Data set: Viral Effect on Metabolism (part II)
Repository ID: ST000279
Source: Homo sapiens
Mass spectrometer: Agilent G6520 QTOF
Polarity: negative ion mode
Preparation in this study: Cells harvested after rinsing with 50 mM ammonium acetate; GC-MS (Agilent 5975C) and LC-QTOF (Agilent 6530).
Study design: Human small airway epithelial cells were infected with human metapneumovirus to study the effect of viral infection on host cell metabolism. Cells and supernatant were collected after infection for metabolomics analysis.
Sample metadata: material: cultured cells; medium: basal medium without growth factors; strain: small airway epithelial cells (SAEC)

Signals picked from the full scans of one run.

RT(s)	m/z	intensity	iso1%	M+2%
650	373.057	5.6e3	-	-
650	349.095	5.2e3	-	-
650	419.148	4.4e3	-	-
650	391.106	4.1e3	-	-
651	313.185	1.7e4	19	-
651	251.062	6.8e3	-	-
651	462.990	6.2e3	15	-
651	502.983	4.2e3	-	-
652	227.101	4.1e4	-	-
652	167.080	1.4e4	-	-
652	357.026	9.7e3	-	-
653	203.057	6.9e3	-	-
654	267.093	1.2e4	-	-
654	357.170	6.5e3	-	-
654	263.067	6.0e3	-	-
658	397.019	5.8e3	-	-
658	334.895	5.6e3	-	-
659	188.939	2.3e4	-	-
659	294.903	1.1e4	-	-
659	270.942	8.6e3	-	-
660	310.933	4.5e3	-	-
661	198.965	5.3e3	-	-
663	228.931	7.7e3	-	-
663	400.867	7.0e3	-	-
665	204.970	8.5e3	-	-
678	177.039	5.9e3	-	-
686	207.069	4.4e4	-	-
694	176.983	1.7e4	-	-
711	208.071	6.8e3	-	-
715	135.030	4.4e3	-	-
719	982.995	1.8e4	-	-
719	1040.039	6.9e3	33	-
719	955.972	5.1e3	-	-
721	156.990	4.2e3	-	-
739	151.027	5.3e3	-	-
742	195.051	5.2e3	-	-
748	247.043	1.2e4	-	-
748	177.040	6.0e3	-	-
748	487.282	5.5e3	47	76
749	249.034	5.3e3	-	-
750	248.973	1.1e4	-	-
754	310.878	4.9e3	-	-
755	116.965	5.6e3	-	-
756	244.906	4.3e3	-	-
758	228.931	4.7e3	-	-
760	204.913	1.3e4	5	-
763	188.939	2.0e4	-	-
770	247.049	8.1e3	-	-
775	122.968	1.5e4	-	-
775	253.020	4.1e3	-	-
780	154.012	7.8e3	-	-
783	132.030	1.3e4	10	-
786	223.994	5.3e3	-	-
788	168.028	6.9e4	7	1
788	359.044	1.5e4	12	-
788	184.001	1.3e4	-	-
788	353.035	1.0e4	-	-
788	331.054	9.9e3	15	12
788	375.017	9.3e3	15	11
789	146.046	3.6e5	6	1
789	315.081	4.8e4	12	3
789	128.035	4.0e4	7	-
789	337.062	2.2e4	14	-
789	831.135	4.2e3	33	-
790	540.052	1.7e4	18	-
790	273.992	7.3e3	-	-
790	289.966	4.8e3	-	-
791	662.100	1.2e4	27	7
791	208.020	1.1e4	8	-
791	562.034	4.4e3	26	-
811	459.310	4.3e3	-	-
836	416.269	6.7e3	-	-
836	275.118	5.3e3	-	-
840	138.942	8.0e3	-	-
840	247.052	7.2e3	-	-
840	296.086	4.0e3	-	-
841	274.104	1.1e4	-	-
843	204.913	8.9e3	-	-
844	176.045	1.3e4	-	-
864	175.043	1.1e5	-	-
883	306.076	2.8e5	13	6
883	328.058	5.2e4	13	7
883	272.088	1.2e4	15	-
883	344.032	1.2e4	-	-
883	635.141	7.2e3	28	17
883	366.014	6.8e3	-	-
884	350.040	1.2e4	16	10
899	345.079	3.7e4	15	12
899	172.036	3.5e4	14	-
899	367.061	1.6e4	16	11
900	173.034	4.6e3	-	-
906	982.995	1.8e4	21	-
906	1033.988	7.7e3	23	-
906	1040.038	6.2e3	26	-
906	955.973	4.3e3	-	-
909	260.108	4.7e3	-	-
911	338.084	1.2e4	16	12
914	285.046	5.1e3	24	-
916	253.021	6.4e3	-	-
917	329.030	1.1e4	-	-
